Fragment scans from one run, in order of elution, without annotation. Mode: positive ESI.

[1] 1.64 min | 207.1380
95.0858 Th, 100 | 123.0805 Th, 89 | 149.0959 Th, 36 | 119.0856 Th, 29 | 161.1322 Th, 27 |
207.1378 Th, 25 | 189.1272 Th, 21 | 147.1167 Th, 18 | 107.0857 Th, 17 | 121.1012 Th, 16

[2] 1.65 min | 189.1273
189.1273 Th, 100 | 171.1167 Th, 49 | 147.1167 Th, 22 | 156.0933 Th, 21 | 119.0857 Th, 20 |
174.1038 Th, 18 | 161.1324 Th, 15 | 147.0804 Th, 13 | 145.1010 Th, 11 | 105.0702 Th, 10

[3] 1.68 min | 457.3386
114.0915 Th, 100 | 227.1751 Th, 40 | 244.2015 Th, 20 | 228.1590 Th, 16 | 439.3277 Th, 14 |
340.2591 Th, 13 | 131.1178 Th, 11 | 64.0914 Th, 10 | 96.0811 Th, 10 | 209.1651 Th, 10

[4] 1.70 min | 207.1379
95.0858 Th, 100 | 123.0804 Th, 84 | 149.0959 Th, 42 | 119.0856 Th, 36 | 207.1375 Th, 31 |
189.1274 Th, 25 | 64.0415 Th, 25 | 107.0856 Th, 23 | 161.1324 Th, 23 | 184.9693 Th, 21

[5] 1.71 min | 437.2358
437.2354 Th, 100 | 63.9321 Th, 11 | 114.0912 Th, 1 | 149.0235 Th, 1 | 116.0291 Th, 1

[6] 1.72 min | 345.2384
114.0914 Th, 100 | 228.1591 Th, 60 | 327.2273 Th, 22 | 132.1018 Th, 18 | 245.1856 Th, 16 |
227.1751 Th, 9 | 96.0810 Th, 7 | 137.0595 Th, 4 | 115.0754 Th, 4 | 69.0704 Th, 3

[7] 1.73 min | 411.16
203.0523 Th, 100 | 201.0370 Th, 17 | 64.0333 Th, 17 | 64.0371 Th, 16 | 231.1000 Th, 11 |
291.1097 Th, 5 | 233.1155 Th, 3 | 309.1198 Th, 3

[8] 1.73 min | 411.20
411.1997 Th, 100 | 203.0525 Th, 57 | 201.0372 Th, 15 | 231.0999 Th, 7 | 291.1096 Th, 6 |
267.1092 Th, 3 | 309.1180 Th, 2

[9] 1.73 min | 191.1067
131.0854 Th, 100 | 145.1010 Th, 48 | 191.1064 Th, 26 | 149.0959 Th, 12 | 107.0861 Th, 10 |
133.1011 Th, 9 | 61.0113 Th, 9 | 117.0699 Th, 9 | 173.1323 Th, 9 | 105.0701 Th, 7

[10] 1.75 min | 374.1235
205.0492 Th, 100 | 177.0543 Th, 62 | 123.0440 Th, 25 | 217.0492 Th, 15 | 222.0760 Th, 12 |
189.0547 Th, 8 | 311.0911 Th, 8 | 206.0529 Th, 6 | 163.0385 Th, 5 | 175.0388 Th, 4

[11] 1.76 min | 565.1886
206.0548 Th, 100 | 203.0525 Th, 41 | 355.1123 Th, 23 | 185.0419 Th, 17 | 207.0614 Th, 16 |
201.0369 Th, 13 | 113.0210 Th, 11 | 202.0596 Th, 6 | 155.0704 Th, 6 | 95.0107 Th, 5

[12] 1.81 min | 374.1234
205.0494 Th, 100 | 177.0546 Th, 59 | 114.0915 Th, 30 | 123.0443 Th, 24 | 217.0497 Th, 18 |
222.0759 Th, 11 | 189.0543 Th, 7 | 311.0911 Th, 7 | 229.0497 Th, 5 | 163.0389 Th, 5

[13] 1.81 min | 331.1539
151.0752 Th, 100 | 137.0597 Th, 90 | 227.1062 Th, 61 | 255.1009 Th, 32 | 189.0912 Th, 32 |
163.0751 Th, 28 | 253.1225 Th, 25 | 195.0806 Th, 22 | 253.0853 Th, 22 | 157.0648 Th, 18

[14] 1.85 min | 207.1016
161.0595 Th, 100 | 161.0959 Th, 31 | 189.0906 Th, 20 | 184.9690 Th, 9 | 162.0629 Th, 6 |
189.1264 Th, 6 | 105.0701 Th, 5 | 123.0805 Th, 5 | 149.0961 Th, 5 | 129.0699 Th, 5

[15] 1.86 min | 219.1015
189.0909 Th, 100 | 174.0674 Th, 47 | 219.1014 Th, 42 | 201.0909 Th, 39 | 159.0803 Th, 28 |
131.0855 Th, 28 | 157.0647 Th, 18 | 175.0751 Th, 15 | 141.0697 Th, 15 | 169.0644 Th, 14

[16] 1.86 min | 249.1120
249.1119 Th, 100 | 159.0804 Th, 78 | 187.0752 Th, 57 | 131.0856 Th, 36 | 204.0780 Th, 35 |
189.0907 Th, 26 | 161.0960 Th, 24 | 231.1014 Th, 22 | 129.0699 Th, 22 | 157.0648 Th, 18

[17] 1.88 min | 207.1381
207.1380 Th, 100 | 189.1274 Th, 73 | 123.0806 Th, 55 | 171.1169 Th, 27 | 151.0754 Th, 26 |
161.1325 Th, 21 | 107.0858 Th, 20 | 149.0961 Th, 20 | 105.0702 Th, 14 | 119.0858 Th, 14

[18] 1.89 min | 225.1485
151.1117 Th, 100 | 207.1378 Th, 35 | 189.1274 Th, 17 | 107.0857 Th, 14 | 123.0805 Th, 13 |
171.1166 Th, 10 | 137.0959 Th, 8 | 161.1325 Th, 8 | 149.0960 Th, 7 | 121.1013 Th, 7

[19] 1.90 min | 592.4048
592.4044 Th, 100 | 63.8852 Th, 10 | 167.0336 Th, 1 | 182.9585 Th, 1 | 70.9452 Th, 1 |
466.4904 Th, 1 | 132.9290 Th, 1 | 87.1153 Th, 1 | 381.3745 Th, 1 | 128.0567 Th, 1

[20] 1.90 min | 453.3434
114.0915 Th, 100 | 209.1648 Th, 96 | 322.2486 Th, 74 | 453.3434 Th, 49 | 96.0811 Th, 38 |
435.3328 Th, 35 | 228.1593 Th, 33 | 226.1912 Th, 31 | 227.1752 Th, 18 | 113.1075 Th, 17

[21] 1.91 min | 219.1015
189.0909 Th, 100 | 174.0674 Th, 48 | 201.0908 Th, 41 | 219.1015 Th, 40 | 131.0855 Th, 29 |
159.0803 Th, 29 | 157.0646 Th, 19 | 141.0697 Th, 16 | 169.0645 Th, 15 | 129.0699 Th, 14

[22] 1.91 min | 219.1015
189.0908 Th, 100 | 174.0674 Th, 53 | 201.0908 Th, 39 | 219.1014 Th, 38 | 131.0855 Th, 30 |
159.0804 Th, 28 | 190.0941 Th, 28 | 157.0647 Th, 21 | 175.0733 Th, 19 | 141.0698 Th, 18

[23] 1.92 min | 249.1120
249.1118 Th, 100 | 159.0802 Th, 78 | 187.0750 Th, 52 | 204.0780 Th, 37 | 131.0856 Th, 34 |
189.0908 Th, 31 | 161.0958 Th, 29 | 63.9039 Th, 23 | 171.0801 Th, 23 | 231.1015 Th, 22

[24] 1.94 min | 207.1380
85.0288 Th, 100 | 207.1377 Th, 98 | 123.1169 Th, 78 | 189.1270 Th, 51 | 123.0805 Th, 47 |
149.0960 Th, 41 | 171.1167 Th, 30 | 121.1012 Th, 29 | 147.1166 Th, 26 | 107.0858 Th, 25

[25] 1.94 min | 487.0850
185.0420 Th, 100 | 324.0237 Th, 88 | 325.0302 Th, 43 | 64.0191 Th, 36 | 487.0885 Th, 22 |
361.0391 Th, 13 | 114.0915 Th, 12 | 64.0229 Th, 5 | 355.1703 Th, 5 | 333.0816 Th, 3

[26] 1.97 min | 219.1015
189.0908 Th, 100 | 174.0673 Th, 44 | 219.1013 Th, 42 | 201.0908 Th, 38 | 159.0802 Th, 29 |
131.0854 Th, 27 | 157.0646 Th, 18 | 141.0698 Th, 14 | 129.0699 Th, 14 | 169.0645 Th, 13

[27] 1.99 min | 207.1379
149.0959 Th, 100 | 207.1378 Th, 61 | 123.0805 Th, 47 | 95.0858 Th, 46 | 189.1271 Th, 39 |
161.1324 Th, 17 | 119.0856 Th, 15 | 184.9691 Th, 14 | 147.1169 Th, 14 | 107.0857 Th, 13

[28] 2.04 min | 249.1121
249.1118 Th, 100 | 159.0803 Th, 73 | 187.0752 Th, 51 | 204.0780 Th, 36 | 131.0855 Th, 33 |
189.0909 Th, 28 | 129.0698 Th, 22 | 231.1013 Th, 22 | 161.0959 Th, 22 | 171.0802 Th, 18

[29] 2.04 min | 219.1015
189.0907 Th, 100 | 219.1013 Th, 54 | 174.0674 Th, 44 | 201.0906 Th, 38 | 159.0802 Th, 28 |
131.0856 Th, 28 | 157.0645 Th, 19 | 141.0695 Th, 17 | 169.0646 Th, 16 | 192.9619 Th, 15

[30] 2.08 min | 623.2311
234.0859 Th, 100 | 413.1559 Th, 28 | 604.4016 Th, 22 | 203.0527 Th, 21 | 232.0700 Th, 16 |
235.0927 Th, 14 | 233.0786 Th, 11 | 219.0632 Th, 10 | 201.0372 Th, 9 | 185.0417 Th, 9

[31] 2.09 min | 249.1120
249.1116 Th, 100 | 159.0802 Th, 80 | 187.0750 Th, 57 | 204.0777 Th, 36 | 131.0854 Th, 34 |
189.0908 Th, 32 | 161.0958 Th, 26 | 129.0698 Th, 24 | 231.1012 Th, 22 | 171.0801 Th, 19

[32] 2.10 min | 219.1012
189.0909 Th, 100 | 219.1013 Th, 92 | 174.0677 Th, 50 | 159.0803 Th, 39 | 175.0746 Th, 35 |
201.0907 Th, 34 | 131.0857 Th, 30 | 192.9620 Th, 28 | 134.9558 Th, 24 | 150.9507 Th, 22

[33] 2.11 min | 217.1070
155.0701 Th, 100 | 111.0443 Th, 61 | 173.0807 Th, 36 | 217.1069 Th, 21 | 83.0496 Th, 18 |
101.0600 Th, 14 | 55.0549 Th, 9 | 89.0601 Th, 8 | 127.0755 Th, 8 | 129.0546 Th, 7

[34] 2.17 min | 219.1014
189.0908 Th, 100 | 174.0674 Th, 46 | 219.1013 Th, 41 | 201.0907 Th, 40 | 159.0803 Th, 28 |
131.0855 Th, 25 | 157.0645 Th, 18 | 141.0698 Th, 18 | 175.0749 Th, 15 | 169.0646 Th, 15

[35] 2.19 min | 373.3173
114.0914 Th, 100 | 64.0926 Th, 48 | 294.9541 Th, 22 | 227.1747 Th, 6 | 244.2019 Th, 6 |
225.8858 Th, 4 | 66.0939 Th, 4 | 131.1175 Th, 4 | 77.0990 Th, 4 | 180.9526 Th, 4

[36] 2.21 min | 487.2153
487.2145 Th, 100 | 335.0943 Th, 19 | 355.1721 Th, 10 | 114.0916 Th, 3 | 336.0988 Th, 1 |
356.1766 Th, 1 | 275.0734 Th, 1

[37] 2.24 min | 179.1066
179.1065 Th, 100 | 133.1012 Th, 57 | 107.0858 Th, 31 | 161.0960 Th, 29 | 93.0703 Th, 13 |
105.0701 Th, 9 | 134.9561 Th, 9 | 119.0855 Th, 5 | 150.9511 Th, 5 | 91.0545 Th, 5

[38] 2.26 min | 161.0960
133.1011 Th, 100 | 105.0701 Th, 46 | 161.0959 Th, 41 | 91.0546 Th, 10 | 119.0857 Th, 7 |
131.0853 Th, 5 | 134.1046 Th, 5 | 93.0701 Th, 4 | 133.0652 Th, 4 | 146.0723 Th, 4

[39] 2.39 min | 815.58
815.5801 Th, 100 | 367.3844 Th, 1 | 666.4504 Th, 1 | 656.1438 Th, 1

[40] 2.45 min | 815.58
815.5794 Th, 100 | 64.0750 Th, 7 | 796.5775 Th, 1 | 750.4763 Th, 1 | 476.9114 Th, 1 |
308.1927 Th, 1 | 327.2472 Th, 1

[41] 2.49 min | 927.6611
927.6611 Th, 100 | 64.4434 Th, 2

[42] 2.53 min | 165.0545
165.0544 Th, 100 | 137.0596 Th, 13 | 109.0649 Th, 7 | 133.0282 Th, 7 | 142.9668 Th, 6 |
79.0547 Th, 6 | 105.0337 Th, 4 | 81.0703 Th, 3 | 95.0494 Th, 3 | 91.0545 Th, 3

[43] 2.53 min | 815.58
815.5801 Th, 100 | 63.8207 Th, 10 | 63.8242 Th, 4 | 71.9084 Th, 1

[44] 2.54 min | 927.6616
927.6608 Th, 100

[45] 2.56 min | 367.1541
367.1536 Th, 100 | 337.1062 Th, 32 | 321.1118 Th, 14 | 335.1273 Th, 10 | 320.1036 Th, 10 |
292.1088 Th, 10 | 352.1298 Th, 9 | 275.1062 Th, 9 | 274.0982 Th, 7 | 276.1134 Th, 7

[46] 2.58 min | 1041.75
1041.7477 Th, 100 | 1040.7454 Th, 85

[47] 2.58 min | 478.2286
73.0289 Th, 100 | 85.0288 Th, 77 | 114.0915 Th, 63 | 97.0288 Th, 57 | 121.1013 Th, 48 |
115.0391 Th, 42 | 133.0494 Th, 35 | 127.0389 Th, 24 | 149.0962 Th, 24 | 145.0495 Th, 23

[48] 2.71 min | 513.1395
351.0858 Th, 100 | 321.0752 Th, 19 | 307.0960 Th, 18 | 352.0892 Th, 13 | 277.0853 Th, 11 |
289.0489 Th, 5 | 333.0760 Th, 4 | 293.0802 Th, 4 | 275.0705 Th, 3

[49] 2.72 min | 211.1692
107.0857 Th, 100 | 71.0496 Th, 58 | 105.0700 Th, 36 | 135.1166 Th, 33 | 175.1477 Th, 24 |
81.0703 Th, 18 | 133.1011 Th, 16 | 95.0859 Th, 14 | 119.0857 Th, 12 | 99.0440 Th, 11

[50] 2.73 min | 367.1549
367.1542 Th, 100 | 337.1073 Th, 32 | 114.0916 Th, 16 | 321.1116 Th, 13 | 292.1100 Th, 11 |
320.1039 Th, 10 | 352.1302 Th, 9 | 275.1060 Th, 9 | 335.1278 Th, 9 | 274.0984 Th, 7

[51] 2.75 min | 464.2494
93.0701 Th, 100 | 114.0913 Th, 89 | 73.0288 Th, 73 | 85.0286 Th, 57 | 97.0285 Th, 44 |
63.9000 Th, 41 | 135.1165 Th, 31 | 115.0392 Th, 26 | 127.0389 Th, 26 | 79.0546 Th, 26

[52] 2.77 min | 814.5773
814.5757 Th, 100 | 64.0804 Th, 15 | 114.0916 Th, 2 | 383.7958 Th, 1 | 65.9893 Th, 1

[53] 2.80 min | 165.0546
165.0544 Th, 100 | 137.0595 Th, 14 | 109.0649 Th, 9 | 79.0546 Th, 7 | 133.0283 Th, 7 |
142.9667 Th, 6 | 115.9641 Th, 5 | 95.0494 Th, 4 | 105.0336 Th, 4 | 81.0703 Th, 3

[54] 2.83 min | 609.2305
412.1483 Th, 100 | 394.1376 Th, 33 | 397.1247 Th, 29 | 382.1374 Th, 25 | 609.2273 Th, 18 |
114.0911 Th, 17 | 413.1525 Th, 15 | 379.1158 Th, 8 | 383.1421 Th, 4 | 381.1295 Th, 4

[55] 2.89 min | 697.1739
403.0782 Th, 100 | 317.0833 Th, 32 | 697.1685 Th, 17 | 114.0915 Th, 16 | 404.0815 Th, 6 |
262.2517 Th, 4 | 476.6578 Th, 3 | 173.0437 Th, 3 | 169.0467 Th, 3

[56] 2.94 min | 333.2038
333.2020 Th, 100 | 289.0860 Th, 21 | 318.0880 Th, 18 | 303.1017 Th, 17 | 290.0922 Th, 14 |
114.0912 Th, 8 | 275.1086 Th, 5 | 211.9234 Th, 4 | 51.9888 Th, 3

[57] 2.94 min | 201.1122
111.0442 Th, 100 | 101.0599 Th, 81 | 55.0549 Th, 59 | 129.0545 Th, 49 | 201.1116 Th, 31 |
83.0496 Th, 22 | 147.0650 Th, 10 | 155.9745 Th, 9 | 177.9562 Th, 8 | 145.1012 Th, 7

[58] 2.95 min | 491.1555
329.1013 Th, 100 | 114.0913 Th, 15 | 330.1052 Th, 14 | 85.0286 Th, 4 | 313.0703 Th, 4

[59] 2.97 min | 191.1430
191.1426 Th, 100 | 135.0802 Th, 84 | 109.1012 Th, 77 | 173.1321 Th, 53 | 131.0853 Th, 44 |
107.0856 Th, 27 | 133.1011 Th, 23 | 109.0648 Th, 22 | 121.1011 Th, 22 | 149.0957 Th, 16

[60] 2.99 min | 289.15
195.0913 Th, 100 | 289.1521 Th, 21 | 196.0948 Th, 21 | 94.0654 Th, 10

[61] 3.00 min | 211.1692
109.1012 Th, 100 | 135.1166 Th, 76 | 107.0856 Th, 53 | 95.0857 Th, 39 | 133.1011 Th, 32 |
175.1473 Th, 24 | 81.0702 Th, 24 | 71.0496 Th, 22 | 119.0856 Th, 21 | 137.0956 Th, 21

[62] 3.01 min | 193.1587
133.1010 Th, 100 | 107.0857 Th, 36 | 105.0699 Th, 34 | 193.1583 Th, 27 | 135.1165 Th, 26 |
147.1165 Th, 24 | 109.1013 Th, 22 | 175.1478 Th, 21 | 119.0854 Th, 17 | 133.0649 Th, 16

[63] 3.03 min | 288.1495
195.0915 Th, 100 | 288.1490 Th, 61 | 94.0653 Th, 10 | 196.0958 Th, 7

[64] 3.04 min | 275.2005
275.2001 Th, 100 | 133.1011 Th, 88 | 119.0855 Th, 77 | 105.0701 Th, 74 | 147.1167 Th, 73 |
81.0703 Th, 50 | 107.0856 Th, 42 | 91.0546 Th, 39 | 93.0701 Th, 35 | 145.1010 Th, 30

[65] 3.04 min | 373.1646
189.0907 Th, 100 | 217.0856 Th, 39 | 137.0595 Th, 26 | 161.0961 Th, 21 | 174.0667 Th, 15 |
114.0913 Th, 14 | 151.0752 Th, 14 | 253.1213 Th, 13 | 285.1120 Th, 12 | 157.0646 Th, 9

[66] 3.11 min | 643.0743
425.0316 Th, 100 | 363.0858 Th, 33 | 437.0321 Th, 24 | 333.0751 Th, 18 | 426.0330 Th, 12 |
453.0262 Th, 10 | 441.0266 Th, 9 | 114.0914 Th, 9 | 495.0384 Th, 6 | 305.0811 Th, 5

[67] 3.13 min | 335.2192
335.2185 Th, 100 | 291.0656 Th, 3 | 292.0716 Th, 3 | 277.0854 Th, 2 | 240.0811 Th, 1 |
333.3451 Th, 1 | 52.9161 Th, 1

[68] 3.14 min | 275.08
153.0180 Th, 100 | 154.0214 Th, 94 | 148.0472 Th, 71 | 147.0439 Th, 52 | 275.0813 Th, 18 |
155.0226 Th, 17 | 149.0494 Th, 8 | 119.0492 Th, 5 | 124.0472 Th, 4 | 120.0525 Th, 4

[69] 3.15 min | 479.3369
121.1013 Th, 100 | 107.0857 Th, 89 | 221.1533 Th, 80 | 95.0859 Th, 73 | 109.1014 Th, 63 |
161.1324 Th, 56 | 167.1064 Th, 56 | 181.1224 Th, 49 | 235.1686 Th, 46 | 119.0856 Th, 46

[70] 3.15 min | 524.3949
95.0858 Th, 100 | 221.1531 Th, 98 | 121.1013 Th, 83 | 109.1015 Th, 80 | 107.0858 Th, 75 |
181.1224 Th, 66 | 235.1687 Th, 66 | 167.1064 Th, 62 | 161.1328 Th, 61 | 203.1432 Th, 53

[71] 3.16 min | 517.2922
517.2929 Th, 100 | 114.0914 Th, 11 | 322.8169 Th, 3 | 446.0733 Th, 2 | 265.1930 Th, 2 |
132.9285 Th, 2 | 181.2004 Th, 2 | 340.2767 Th, 2

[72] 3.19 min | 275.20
275.2002 Th, 100 | 133.1011 Th, 95 | 105.0701 Th, 83 | 119.0857 Th, 81 | 147.1167 Th, 66 |
81.0703 Th, 62 | 91.0546 Th, 48 | 95.0858 Th, 48 | 93.0703 Th, 47 | 107.0857 Th, 42

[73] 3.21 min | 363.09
363.0859 Th, 100 | 277.0854 Th, 79 | 333.0753 Th, 63 | 305.0800 Th, 50 | 319.0594 Th, 8 |
181.0860 Th, 7 | 291.0651 Th, 7 | 348.0612 Th, 6 | 334.0791 Th, 6 | 320.0670 Th, 5

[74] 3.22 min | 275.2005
133.1011 Th, 100 | 105.0700 Th, 98 | 119.0856 Th, 97 | 81.0703 Th, 91 | 275.1999 Th, 90 |
147.1166 Th, 77 | 91.0546 Th, 55 | 93.0701 Th, 54 | 107.0857 Th, 51 | 95.0858 Th, 44

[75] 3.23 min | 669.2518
233.0779 Th, 100 | 247.0933 Th, 62 | 189.0518 Th, 50 | 234.0852 Th, 30 | 205.0469 Th, 22 |
444.1734 Th, 10 | 441.1515 Th, 6 | 429.1472 Th, 4 | 114.0912 Th, 4 | 443.1653 Th, 3

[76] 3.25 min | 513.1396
381.0961 Th, 100 | 363.0855 Th, 66 | 333.0751 Th, 54 | 351.0858 Th, 37 | 337.1063 Th, 34 |
73.0288 Th, 24 | 305.0801 Th, 19 | 382.0992 Th, 14 | 335.0905 Th, 12 | 319.0596 Th, 11

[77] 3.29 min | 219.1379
159.1166 Th, 100 | 219.1378 Th, 46 | 157.1008 Th, 31 | 161.0959 Th, 21 | 173.1318 Th, 19 |
105.0701 Th, 18 | 119.0855 Th, 18 | 201.1269 Th, 15 | 183.1166 Th, 13 | 131.0852 Th, 13

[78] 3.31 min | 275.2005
133.1010 Th, 100 | 275.1999 Th, 99 | 105.0700 Th, 83 | 119.0855 Th, 68 | 147.1165 Th, 68 |
91.0544 Th, 46 | 81.0702 Th, 41 | 93.0701 Th, 37 | 107.0856 Th, 36 | 145.1009 Th, 31

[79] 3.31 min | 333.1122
333.1116 Th, 100 | 289.0849 Th, 12 | 303.0999 Th, 10 | 290.0930 Th, 9 | 318.0876 Th, 6 |
275.1070 Th, 4 | 260.0826 Th, 3 | 302.0934 Th, 2 | 207.1003 Th, 1 | 288.0770 Th, 1

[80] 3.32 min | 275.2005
133.1010 Th, 100 | 105.0700 Th, 73 | 119.0855 Th, 71 | 275.1999 Th, 67 | 147.1166 Th, 62 |
91.0545 Th, 43 | 81.0702 Th, 40 | 107.0856 Th, 35 | 93.0701 Th, 33 | 67.0548 Th, 30

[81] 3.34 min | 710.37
267.0675 Th, 100 | 347.1304 Th, 41 | 285.0784 Th, 31 | 365.1414 Th, 21 | 245.0469 Th, 17 |
271.0624 Th, 9 | 257.0838 Th, 8 | 266.0614 Th, 6 | 284.0712 Th, 6 | 268.0723 Th, 4

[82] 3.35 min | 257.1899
145.1011 Th, 100 | 257.1900 Th, 68 | 131.0854 Th, 61 | 159.1166 Th, 50 | 171.1168 Th, 44 |
239.1795 Th, 36 | 157.1007 Th, 31 | 183.1165 Th, 28 | 169.1009 Th, 27 | 197.1319 Th, 26

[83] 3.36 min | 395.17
98.0967 Th, 100 | 311.1169 Th, 56 | 182.1540 Th, 15 | 312.1198 Th, 4 | 99.1002 Th, 4 |
380.0875 Th, 3 | 335.0909 Th, 3

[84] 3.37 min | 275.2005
133.1011 Th, 100 | 275.2002 Th, 76 | 105.0700 Th, 67 | 119.0855 Th, 66 | 147.1166 Th, 58 |
91.0545 Th, 37 | 81.0703 Th, 37 | 93.0702 Th, 33 | 95.0857 Th, 30 | 107.0857 Th, 28

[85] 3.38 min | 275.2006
133.1010 Th, 100 | 105.0700 Th, 84 | 275.2001 Th, 84 | 119.0856 Th, 81 | 147.1166 Th, 66 |
91.0545 Th, 48 | 93.0701 Th, 44 | 81.0703 Th, 43 | 107.0857 Th, 39 | 95.0858 Th, 39

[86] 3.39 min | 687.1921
381.0962 Th, 100 | 363.0858 Th, 57 | 97.0286 Th, 48 | 115.0390 Th, 45 | 333.0753 Th, 41 |
351.0862 Th, 27 | 337.1064 Th, 26 | 157.0494 Th, 21 | 69.0340 Th, 19 | 85.0288 Th, 14

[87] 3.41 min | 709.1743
403.0785 Th, 100 | 215.0525 Th, 30 | 329.0843 Th, 20 | 404.0839 Th, 10 | 155.0316 Th, 5 |
313.0891 Th, 4

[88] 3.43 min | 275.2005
133.1012 Th, 100 | 275.2001 Th, 92 | 147.1166 Th, 82 | 105.0701 Th, 78 | 119.0856 Th, 76 |
81.0703 Th, 48 | 91.0546 Th, 48 | 93.0702 Th, 40 | 95.0857 Th, 37 | 145.1009 Th, 36

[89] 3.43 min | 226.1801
180.1745 Th, 100 | 83.0860 Th, 68 | 81.0703 Th, 65 | 95.0858 Th, 58 | 163.1479 Th, 55 |
97.1015 Th, 43 | 107.0857 Th, 39 | 121.1012 Th, 36 | 69.0704 Th, 33 | 226.1799 Th, 29

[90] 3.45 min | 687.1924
381.0965 Th, 100 | 97.0287 Th, 94 | 157.0494 Th, 76 | 115.0391 Th, 69 | 363.0859 Th, 58 |
333.0754 Th, 40 | 337.1071 Th, 28 | 351.0863 Th, 27 | 69.0341 Th, 25 | 85.0288 Th, 17

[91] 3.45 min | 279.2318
81.0703 Th, 100 | 95.0859 Th, 95 | 67.0548 Th, 72 | 109.1014 Th, 57 | 69.0705 Th, 36 |
121.1013 Th, 35 | 93.0702 Th, 34 | 107.0857 Th, 30 | 135.1167 Th, 29 | 149.0233 Th, 23

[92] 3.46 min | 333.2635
95.0856 Th, 100 | 81.0702 Th, 96 | 109.1010 Th, 84 | 67.0546 Th, 32 | 93.0703 Th, 24 |
277.0849 Th, 24 | 121.1013 Th, 23 | 69.0703 Th, 19 | 279.2266 Th, 17 | 111.0814 Th, 17

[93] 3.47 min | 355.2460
355.2448 Th, 100 | 114.0914 Th, 22 | 337.2213 Th, 21 | 308.9026 Th, 15 | 319.2109 Th, 7 |
137.0593 Th, 6 | 161.0595 Th, 6 | 345.6688 Th, 4 | 96.0861 Th, 4 | 101.1351 Th, 4

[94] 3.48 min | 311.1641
159.0803 Th, 100 | 311.1633 Th, 19 | 98.0966 Th, 13 | 197.0953 Th, 6 | 160.0831 Th, 6 |
183.0804 Th, 6 | 236.1191 Th, 5 | 223.1110 Th, 5 | 185.0955 Th, 5 | 199.1116 Th, 5

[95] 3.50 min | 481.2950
95.0494 Th, 100 | 67.0548 Th, 41 | 147.1166 Th, 22 | 189.1270 Th, 22 | 97.0651 Th, 18 |
123.0804 Th, 15 | 171.1165 Th, 14 | 159.1164 Th, 13 | 145.1011 Th, 12 | 111.0803 Th, 11

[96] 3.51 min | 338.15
305.1167 Th, 100 | 338.1462 Th, 85 | 322.1195 Th, 53 | 306.1214 Th, 50 | 291.0999 Th, 38 |
290.0932 Th, 32 | 323.1229 Th, 19 | 307.0960 Th, 14 | 262.0979 Th, 14 | 277.1213 Th, 11

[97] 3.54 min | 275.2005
133.1009 Th, 100 | 275.1998 Th, 91 | 119.0855 Th, 77 | 105.0700 Th, 75 | 147.1165 Th, 74 |
81.0702 Th, 62 | 93.0701 Th, 52 | 145.1010 Th, 46 | 91.0543 Th, 46 | 107.0856 Th, 43

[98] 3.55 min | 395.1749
98.0966 Th, 100 | 311.1166 Th, 55 | 182.1535 Th, 15 | 312.1197 Th, 4 | 294.0897 Th, 3

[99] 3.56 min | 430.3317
430.3308 Th, 100 | 412.3203 Th, 37 | 394.3098 Th, 28 | 114.0913 Th, 16 | 70.0657 Th, 9 |
269.1888 Th, 7 | 413.3236 Th, 6 | 395.3140 Th, 5 | 126.1275 Th, 4 | 287.2001 Th, 3

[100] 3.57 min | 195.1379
81.0703 Th, 100 | 135.1167 Th, 68 | 93.0702 Th, 60 | 67.0548 Th, 54 | 95.0859 Th, 46 |
133.1010 Th, 46 | 107.0857 Th, 37 | 91.0546 Th, 34 | 149.1322 Th, 30 | 79.0546 Th, 28

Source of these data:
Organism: Euphorbiaceae
Instrument: Q-Exactive Plus
Preparation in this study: Crude EtOAc extracts of plant material; Q-Exactive Plus, data-dependent MS2, positive ionisation mode.
Setting: New Caledonia
Extract: ethyl acetate
Material: plant crude extract
Method: Q-Exactive Plus, ddMS2, positive mode
Title: New Caledonian Euphorbiaceae part1
